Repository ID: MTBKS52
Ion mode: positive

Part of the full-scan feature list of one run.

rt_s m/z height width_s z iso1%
861 622.605 1.8e1 4 - -
862 243.880 3.6e1 4 - -
862 570.554 1.1e1 5 - -
862 112.521 4.3e1 5 - -
862 580.578 3.2e1 6 - -
862 654.646 1.7e1 5 - -
862 200.991 9.1e0 4 - -
863 113.019 4.5e1 8 - -
863 356.297 1.7e1 4 - -
863 187.988 1.2e1 6 - -
863 102.037 1.1e1 4 - -
864 488.348 1.0e1 4 - -
865 144.985 3.1e1 6 - -
865 516.448 1.5e1 4 - -
865 670.620 1.3e1 2 - -
866 145.953 3.1e1 4 - -
866 139.991 6.7e1 6 - -
866 549.482 1.2e1 4 - -
867 188.988 1.5e1 6 - -
867 482.453 2.9e1 5 - -
867 578.583 2.5e1 3 - -
868 582.587 2.6e1 2 - -
868 101.011 7.2e0 5 - -
868 510.505 3.6e1 3 - -
868 506.472 3.2e1 6 - -
869 564.542 3.9e1 5 - -
869 512.574 1.2e1 4 - -
869 110.021 5.2e1 20 - -
870 588.566 1.6e1 5 - -
870 490.408 1.6e1 5 - -
870 195.988 1.5e1 3 - -
870 551.519 1.6e1 4 - -
870 603.565 1.5e1 3 - -
871 286.908 2.0e1 3 - -
871 663.474 1.1e1 6 - -
871 156.994 1.1e1 4 - -
871 139.989 7.3e1 10 - -
871 355.264 2.7e1 6 - -
872 632.630 2.3e1 4 - -
872 502.438 2.3e1 7 - -
